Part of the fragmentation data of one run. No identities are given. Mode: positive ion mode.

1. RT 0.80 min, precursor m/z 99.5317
82.068 / 158, 88.023 / 999, 97.028 / 445

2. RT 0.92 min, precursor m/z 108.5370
77.999 / 772, 79.019 / 907, 87.005 / 999, 89.964 / 537, 99.013 / 319

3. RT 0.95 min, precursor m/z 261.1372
132.105 / 140, 133.018 / 89, 191.057 / 152, 197.125 / 142, 219.056 / 239,
230.932 / 119, 237.070 / 196, 237.957 / 92, 243.135 / 999, 244.139 / 88

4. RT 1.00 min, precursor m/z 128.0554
99.007 / 260, 105.042 / 189, 114.043 / 999, 114.107 / 55, 115.006 / 451,
118.007 / 78, 125.057 / 91, 125.995 / 124

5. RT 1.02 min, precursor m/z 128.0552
96.032 / 637, 98.000 / 139, 108.992 / 252, 111.043 / 295, 114.044 / 999,
115.004 / 599, 116.931 / 530, 117.027 / 261, 123.046 / 307, 126.052 / 301

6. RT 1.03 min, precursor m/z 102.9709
79.017 / 120, 84.959 / 999, 88.024 / 346

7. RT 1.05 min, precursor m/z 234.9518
115.008 / 67, 180.917 / 84, 191.058 / 114, 198.933 / 152, 204.909 / 58,
209.070 / 89, 216.942 / 98, 219.056 / 318, 229.967 / 65, 234.952 / 999

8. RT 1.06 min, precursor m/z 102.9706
84.961 / 999, 84.981 / 134, 85.004 / 110, 102.970 / 438

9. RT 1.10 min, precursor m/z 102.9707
79.022 / 208, 81.015 / 229, 84.898 / 93, 84.960 / 999, 88.024 / 335,
97.029 / 213

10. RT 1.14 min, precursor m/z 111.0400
79.016 / 787, 88.024 / 659, 90.019 / 151, 97.031 / 991, 98.897 / 129,
99.012 / 726, 109.041 / 999

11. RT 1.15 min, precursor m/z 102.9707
84.960 / 999, 88.025 / 300, 90.019 / 110, 97.030 / 152, 100.036 / 182,
102.971 / 416

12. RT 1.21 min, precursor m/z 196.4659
105.035 / 207, 138.969 / 188, 156.961 / 249, 158.968 / 413, 163.965 / 217,
166.995 / 172, 174.996 / 254, 176.980 / 999, 177.994 / 209, 178.981 / 199

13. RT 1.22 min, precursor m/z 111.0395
74.971 / 111, 79.017 / 214, 80.018 / 111, 87.003 / 116, 88.024 / 999,
91.026 / 128, 96.009 / 338, 97.029 / 747, 100.034 / 140, 109.032 / 115

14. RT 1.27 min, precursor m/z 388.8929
240.100 / 337, 299.909 / 249, 314.857 / 332, 318.862 / 332, 336.886 / 287,
359.249 / 272, 370.884 / 604, 371.194 / 330, 372.901 / 321, 388.893 / 999

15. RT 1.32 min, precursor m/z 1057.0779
136.075 / 231, 154.085 / 52, 247.928 / 43, 326.852 / 41, 707.906 / 61,
848.123 / 72, 927.082 / 45, 943.990 / 999, 944.194 / 30, 944.997 / 280

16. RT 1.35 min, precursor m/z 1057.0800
136.074 / 219, 526.834 / 40, 580.787 / 50, 677.976 / 49, 885.190 / 49,
909.011 / 49, 922.280 / 41, 943.993 / 999, 944.988 / 329, 989.616 / 53

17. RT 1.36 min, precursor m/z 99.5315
88.003 / 389, 88.023 / 999

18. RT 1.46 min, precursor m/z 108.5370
79.035 / 216, 96.011 / 999, 98.856 / 108, 99.013 / 712, 99.955 / 259,
100.043 / 266

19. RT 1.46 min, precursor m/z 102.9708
84.959 / 748, 88.023 / 999, 88.051 / 30, 88.110 / 149, 91.025 / 400,
102.969 / 555

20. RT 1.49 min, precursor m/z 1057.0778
136.075 / 287, 136.099 / 33, 138.052 / 32, 891.105 / 32, 922.000 / 43,
943.994 / 999, 944.994 / 195, 946.017 / 32, 995.554 / 29, 1012.843 / 29

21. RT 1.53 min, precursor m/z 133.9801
89.083 / 231, 97.957 / 416, 98.987 / 217, 103.034 / 138, 117.089 / 179,
133.981 / 999

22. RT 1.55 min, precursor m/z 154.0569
106.942 / 145, 106.993 / 282, 110.041 / 180, 124.951 / 145, 125.004 / 213,
132.047 / 264, 136.008 / 203, 145.013 / 185, 146.967 / 192, 154.059 / 999

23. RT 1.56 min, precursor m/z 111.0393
79.019 / 225, 87.008 / 163, 88.023 / 999, 91.092 / 112, 93.886 / 75,
94.094 / 270, 96.012 / 324, 99.015 / 281, 100.034 / 557, 111.037 / 241

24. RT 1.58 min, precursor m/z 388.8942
102.055 / 243, 254.861 / 248, 314.853 / 274, 316.838 / 400, 318.867 / 239,
336.885 / 380, 347.953 / 293, 350.881 / 319, 370.881 / 397, 388.893 / 999

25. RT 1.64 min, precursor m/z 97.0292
82.804 / 999

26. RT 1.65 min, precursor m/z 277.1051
212.922 / 502, 230.934 / 327, 234.955 / 770, 236.954 / 135, 248.940 / 411,
257.973 / 188, 259.111 / 173, 266.944 / 184, 269.915 / 194, 277.102 / 999

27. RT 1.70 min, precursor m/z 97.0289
78.998 / 999

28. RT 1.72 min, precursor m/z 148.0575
100.982 / 91, 102.967 / 145, 120.981 / 165, 130.966 / 155, 134.024 / 195,
139.051 / 999, 148.055 / 568

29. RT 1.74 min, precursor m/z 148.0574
84.959 / 476, 99.953 / 179, 126.041 / 132, 130.970 / 123, 134.029 / 170,
135.046 / 188, 139.001 / 170, 139.052 / 999, 145.016 / 151, 148.056 / 454

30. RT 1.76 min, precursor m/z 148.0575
84.960 / 206, 88.956 / 93, 100.989 / 79, 106.964 / 131, 117.041 / 106,
130.018 / 101, 130.969 / 39, 138.991 / 118, 139.051 / 999, 148.056 / 153

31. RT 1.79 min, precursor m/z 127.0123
84.957 / 789, 89.935 / 458, 99.004 / 721, 102.969 / 586, 107.976 / 819,
108.988 / 616, 117.015 / 436, 125.003 / 999

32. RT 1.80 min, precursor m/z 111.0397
92.984 / 368, 97.028 / 999, 97.887 / 153

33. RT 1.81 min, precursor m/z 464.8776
217.059 / 281, 314.858 / 484, 332.872 / 329, 368.884 / 562, 392.840 / 412,
396.162 / 268, 428.850 / 797, 430.880 / 306, 446.869 / 736, 464.876 / 999

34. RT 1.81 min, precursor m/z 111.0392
87.003 / 975, 88.021 / 999, 97.026 / 634, 100.034 / 918

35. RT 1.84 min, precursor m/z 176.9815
128.950 / 250, 132.043 / 261, 141.055 / 362, 141.961 / 287, 157.975 / 405,
158.004 / 367, 158.965 / 862, 159.091 / 241, 159.978 / 560, 176.979 / 999

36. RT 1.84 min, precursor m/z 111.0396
77.999 / 291, 78.060 / 225, 79.017 / 999, 82.020 / 362, 88.023 / 738,
93.047 / 256, 96.007 / 325, 97.029 / 885, 99.011 / 349, 100.033 / 344

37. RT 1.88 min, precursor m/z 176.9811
87.097 / 64, 130.007 / 75, 132.043 / 115, 138.960 / 88, 140.989 / 90,
148.040 / 116, 154.057 / 446, 158.002 / 240, 158.981 / 102, 176.980 / 999

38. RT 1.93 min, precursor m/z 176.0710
132.046 / 119, 140.963 / 110, 141.048 / 129, 142.987 / 107, 154.054 / 331,
156.971 / 197, 157.974 / 140, 158.003 / 132, 158.971 / 209, 176.070 / 999

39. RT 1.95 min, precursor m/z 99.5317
79.016 / 889, 79.075 / 52, 88.025 / 996, 97.028 / 999

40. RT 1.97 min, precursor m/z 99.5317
79.019 / 317, 87.002 / 352, 88.024 / 999, 89.029 / 205, 97.029 / 862

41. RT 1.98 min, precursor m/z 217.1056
84.043 / 54, 134.937 / 47, 152.957 / 45, 163.943 / 54, 173.107 / 54,
174.970 / 55, 188.977 / 52, 198.957 / 208, 199.955 / 59, 217.106 / 999

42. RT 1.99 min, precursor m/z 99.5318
78.000 / 216, 88.024 / 302, 88.919 / 78, 90.023 / 233, 97.029 / 999

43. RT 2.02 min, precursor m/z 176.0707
119.034 / 19, 123.036 / 22, 124.041 / 18, 132.043 / 39, 138.948 / 23,
154.057 / 223, 155.065 / 21, 156.965 / 29, 158.971 / 40, 176.070 / 999

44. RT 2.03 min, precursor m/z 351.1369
195.908 / 242, 242.045 / 228, 270.104 / 268, 286.884 / 202, 307.113 / 223,
312.671 / 219, 312.879 / 240, 313.904 / 266, 328.378 / 484, 351.141 / 999

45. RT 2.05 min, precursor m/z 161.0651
84.961 / 37, 113.036 / 20, 119.001 / 16, 125.983 / 15, 126.045 / 30,
139.053 / 279, 143.997 / 51, 145.020 / 15, 148.057 / 36, 161.065 / 999

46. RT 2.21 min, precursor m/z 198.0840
84.966 / 10, 121.927 / 13, 132.111 / 15, 145.050 / 36, 154.059 / 67,
167.052 / 17, 174.969 / 20, 176.069 / 125, 193.039 / 13, 198.083 / 999

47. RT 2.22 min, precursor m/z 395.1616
219.052 / 86, 242.036 / 86, 247.875 / 70, 253.120 / 69, 307.102 / 109,
351.137 / 137, 356.950 / 71, 360.865 / 81, 386.189 / 72, 395.162 / 999

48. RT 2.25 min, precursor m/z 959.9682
174.137 / 73, 444.781 / 68, 720.671 / 88, 764.344 / 80, 835.603 / 107,
868.375 / 85, 950.046 / 79, 950.499 / 73, 958.001 / 90, 959.966 / 999

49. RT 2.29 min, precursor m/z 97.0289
88.956 / 999

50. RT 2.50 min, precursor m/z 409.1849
158.087 / 69, 211.120 / 74, 268.114 / 87, 350.878 / 168, 387.864 / 73,
388.889 / 146, 395.199 / 87, 399.415 / 87, 407.188 / 612, 409.186 / 999

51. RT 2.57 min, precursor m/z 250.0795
107.051 / 106, 184.056 / 203, 193.064 / 138, 194.069 / 74, 219.016 / 107,
232.929 / 108, 232.960 / 69, 237.028 / 69, 247.155 / 71, 250.079 / 999

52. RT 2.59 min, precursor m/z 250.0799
154.051 / 510, 184.060 / 397, 191.109 / 445, 191.971 / 381, 203.911 / 377,
214.943 / 662, 222.951 / 389, 229.932 / 445, 230.930 / 999, 235.041 / 389

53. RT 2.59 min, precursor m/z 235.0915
131.087 / 236, 147.042 / 384, 176.911 / 214, 178.997 / 384, 182.063 / 411,
184.939 / 285, 198.940 / 216, 204.068 / 214, 205.011 / 536, 216.943 / 999

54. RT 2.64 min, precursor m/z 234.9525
152.944 / 117, 174.947 / 100, 184.938 / 122, 193.944 / 101, 198.913 / 90,
198.932 / 165, 202.950 / 95, 212.102 / 119, 216.942 / 159, 234.950 / 999

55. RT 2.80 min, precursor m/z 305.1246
123.115 / 123, 181.037 / 243, 186.999 / 124, 189.042 / 135, 207.055 / 163,
233.046 / 140, 233.070 / 290, 251.086 / 194, 277.094 / 380, 282.121 / 999

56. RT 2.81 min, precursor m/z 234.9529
134.941 / 114, 164.933 / 106, 198.929 / 343, 207.054 / 217, 216.949 / 130,
219.054 / 99, 219.119 / 70, 222.039 / 92, 228.965 / 81, 234.951 / 999

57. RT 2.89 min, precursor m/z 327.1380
160.020 / 158, 166.062 / 176, 181.076 / 170, 218.099 / 182, 233.067 / 204,
249.120 / 181, 251.079 / 169, 269.913 / 170, 304.134 / 999, 305.163 / 167

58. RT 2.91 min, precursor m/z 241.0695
181.045 / 134, 185.919 / 94, 194.918 / 95, 195.923 / 74, 196.919 / 70,
203.912 / 76, 211.966 / 70, 219.954 / 97, 230.925 / 72, 241.069 / 999

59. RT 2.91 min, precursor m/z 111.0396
79.044 / 53, 88.021 / 999, 96.010 / 477, 97.029 / 579, 100.043 / 119

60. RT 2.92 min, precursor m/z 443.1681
187.065 / 274, 189.069 / 307, 284.835 / 331, 290.912 / 312, 326.153 / 271,
337.882 / 296, 397.248 / 334, 405.230 / 282, 412.859 / 299, 443.165 / 999

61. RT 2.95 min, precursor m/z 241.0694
177.028 / 225, 179.020 / 218, 195.125 / 191, 197.053 / 200, 203.058 / 266,
203.915 / 613, 212.917 / 225, 221.919 / 299, 230.933 / 411, 241.070 / 999

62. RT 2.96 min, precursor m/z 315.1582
133.087 / 39, 183.081 / 52, 189.045 / 35, 196.090 / 36, 233.069 / 64,
251.081 / 60, 271.130 / 71, 277.094 / 52, 293.147 / 119, 315.158 / 999

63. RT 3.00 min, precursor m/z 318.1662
181.049 / 999, 216.091 / 446, 232.936 / 711, 236.857 / 474, 241.934 / 994,
242.908 / 469, 244.859 / 567, 246.868 / 479, 271.943 / 465, 300.924 / 692

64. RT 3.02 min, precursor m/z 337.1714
133.087 / 58, 233.070 / 60, 240.114 / 38, 251.080 / 33, 293.143 / 37,
315.155 / 108, 321.120 / 37, 329.187 / 33, 329.694 / 31, 337.169 / 999

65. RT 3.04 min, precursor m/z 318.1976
89.060 / 798, 133.085 / 354, 177.111 / 320, 240.081 / 334, 241.940 / 316,
267.090 / 246, 283.177 / 345, 288.093 / 275, 297.104 / 999, 300.944 / 259

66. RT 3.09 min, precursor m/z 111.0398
87.003 / 534, 88.024 / 999, 97.030 / 207, 100.030 / 479, 104.108 / 147

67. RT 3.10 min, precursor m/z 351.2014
89.059 / 545, 133.088 / 999, 166.092 / 377, 188.104 / 283, 210.113 / 229,
221.141 / 273, 283.176 / 360, 284.180 / 281, 349.178 / 317, 351.200 / 226

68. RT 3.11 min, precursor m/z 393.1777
167.037 / 113, 189.044 / 140, 207.056 / 225, 233.067 / 107, 251.080 / 260,
264.131 / 110, 277.095 / 142, 370.173 / 999, 370.678 / 98, 371.182 / 155

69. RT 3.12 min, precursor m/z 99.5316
79.019 / 334, 80.991 / 107, 88.022 / 999, 89.017 / 69, 92.021 / 60,
97.028 / 338

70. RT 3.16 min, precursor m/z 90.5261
79.018 / 474, 88.024 / 999, 88.138 / 59

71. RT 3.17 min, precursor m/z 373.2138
89.061 / 999, 166.087 / 407, 177.117 / 226, 188.113 / 228, 250.131 / 198,
299.862 / 211, 302.192 / 244, 302.987 / 193, 311.100 / 188, 327.198 / 218

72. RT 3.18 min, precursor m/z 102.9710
84.960 / 999, 88.022 / 244, 91.025 / 248, 97.027 / 195, 102.970 / 368

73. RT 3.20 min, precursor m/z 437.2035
189.044 / 120, 207.054 / 126, 233.071 / 161, 251.080 / 126, 277.097 / 118,
403.209 / 114, 403.712 / 108, 414.200 / 999, 414.702 / 442, 415.203 / 82

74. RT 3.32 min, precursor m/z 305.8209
189.043 / 48, 196.086 / 46, 207.054 / 75, 218.098 / 106, 227.106 / 83,
233.069 / 104, 235.074 / 46, 251.080 / 114, 277.095 / 71, 305.820 / 999

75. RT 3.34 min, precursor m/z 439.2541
89.062 / 411, 102.069 / 243, 133.085 / 999, 177.111 / 771, 188.102 / 400,
217.893 / 226, 322.801 / 243, 340.892 / 230, 423.845 / 233, 437.237 / 521

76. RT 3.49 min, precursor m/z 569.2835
207.055 / 91, 233.070 / 138, 251.082 / 142, 277.095 / 133, 524.265 / 124,
535.289 / 181, 538.295 / 164, 546.279 / 999, 546.779 / 396, 547.278 / 173

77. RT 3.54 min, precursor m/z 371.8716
89.060 / 999, 133.086 / 500, 161.066 / 168, 177.116 / 245, 189.041 / 137,
196.090 / 197, 239.150 / 167, 240.112 / 305, 251.080 / 155, 283.171 / 239

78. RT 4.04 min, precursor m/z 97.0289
78.997 / 999

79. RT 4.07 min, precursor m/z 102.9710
79.017 / 274, 84.958 / 999, 88.023 / 373, 97.028 / 347, 102.970 / 414

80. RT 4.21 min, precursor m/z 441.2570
103.078 / 70, 133.099 / 71, 161.122 / 64, 179.113 / 72, 208.975 / 65,
218.107 / 64, 271.925 / 92, 320.161 / 86, 438.756 / 96, 441.258 / 999

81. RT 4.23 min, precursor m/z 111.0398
74.975 / 161, 79.018 / 440, 88.021 / 999, 90.944 / 417, 96.008 / 464,
97.027 / 483, 104.053 / 114

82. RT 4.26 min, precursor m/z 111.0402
86.999 / 333, 88.024 / 375, 89.525 / 253, 90.527 / 464, 98.512 / 999,
99.531 / 570

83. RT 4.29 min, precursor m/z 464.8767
251.080 / 353, 359.874 / 328, 374.821 / 506, 392.836 / 349, 428.856 / 508,
431.845 / 295, 434.143 / 288, 446.859 / 999, 463.267 / 680, 464.876 / 368

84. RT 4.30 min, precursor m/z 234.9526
162.924 / 507, 173.932 / 486, 175.940 / 999, 191.140 / 417, 198.936 / 331,
207.054 / 299, 211.953 / 609, 216.947 / 582, 218.093 / 411, 233.146 / 481

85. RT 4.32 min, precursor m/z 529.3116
103.076 / 73, 147.101 / 136, 221.139 / 45, 507.505 / 67, 508.831 / 46,
522.708 / 56, 526.313 / 106, 526.829 / 87, 527.311 / 104, 529.310 / 999

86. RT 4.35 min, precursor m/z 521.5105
89.061 / 240, 95.009 / 176, 103.076 / 162, 121.065 / 124, 177.111 / 250,
425.327 / 211, 498.492 / 509, 507.501 / 999, 507.997 / 196, 519.319 / 176

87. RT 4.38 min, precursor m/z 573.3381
103.074 / 133, 161.119 / 132, 175.094 / 165, 177.111 / 160, 191.129 / 223,
272.916 / 109, 350.836 / 102, 467.829 / 111, 570.839 / 203, 573.337 / 999

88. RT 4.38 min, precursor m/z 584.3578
89.060 / 325, 103.076 / 781, 117.091 / 999, 122.092 / 208, 133.089 / 433,
147.104 / 550, 354.835 / 195, 398.860 / 398, 471.353 / 243, 551.315 / 203

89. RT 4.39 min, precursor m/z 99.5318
79.019 / 435, 88.023 / 999, 96.009 / 208, 97.009 / 180, 97.028 / 884

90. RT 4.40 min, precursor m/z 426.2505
103.075 / 154, 117.089 / 135, 133.089 / 161, 172.119 / 108, 192.138 / 112,
277.098 / 121, 379.677 / 108, 387.842 / 126, 418.247 / 130, 426.251 / 999

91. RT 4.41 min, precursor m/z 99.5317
79.020 / 346, 88.022 / 999, 91.024 / 123, 97.016 / 30, 97.030 / 157

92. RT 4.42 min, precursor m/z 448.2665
103.073 / 191, 117.091 / 184, 133.088 / 72, 156.077 / 84, 271.922 / 96,
311.027 / 118, 440.185 / 263, 445.751 / 120, 446.252 / 77, 448.265 / 999

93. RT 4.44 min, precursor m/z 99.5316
78.920 / 20, 79.018 / 303, 79.948 / 34, 80.014 / 95, 88.024 / 999,
89.019 / 77, 97.028 / 643

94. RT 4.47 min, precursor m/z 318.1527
155.029 / 540, 163.027 / 617, 173.141 / 545, 200.048 / 922, 288.888 / 588,
297.122 / 521, 299.909 / 569, 306.905 / 545, 308.908 / 985, 318.150 / 999

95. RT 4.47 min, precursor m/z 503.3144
89.060 / 595, 103.077 / 960, 117.093 / 444, 133.084 / 325, 134.092 / 282,
147.102 / 999, 177.110 / 548, 197.128 / 433, 239.145 / 454, 501.264 / 413

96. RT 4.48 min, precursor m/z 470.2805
103.074 / 210, 177.109 / 92, 202.120 / 79, 251.159 / 94, 315.866 / 77,
342.871 / 74, 395.332 / 79, 442.855 / 79, 467.822 / 85, 470.275 / 999

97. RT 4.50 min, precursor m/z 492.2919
104.080 / 193, 176.151 / 135, 180.112 / 137, 223.930 / 134, 390.228 / 122,
399.354 / 143, 426.872 / 125, 489.581 / 129, 489.771 / 162, 492.288 / 999

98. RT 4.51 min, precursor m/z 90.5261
79.018 / 909, 82.521 / 365, 88.025 / 999

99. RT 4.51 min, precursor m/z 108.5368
88.024 / 268, 89.506 / 303, 98.511 / 999

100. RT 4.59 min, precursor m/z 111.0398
79.021 / 241, 87.012 / 233, 88.023 / 999, 91.004 / 88, 91.026 / 713,
91.968 / 35, 97.027 / 121, 98.000 / 110, 105.010 / 222, 109.037 / 343

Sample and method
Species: Homo sapiens
Mass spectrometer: maXis
Clinical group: healthy
Method: C18 reverse phase, ESI positive, maXis
Material: facial skin swab
Extract: ethanol-water 1:1
Dataset: Shiseido skin samples
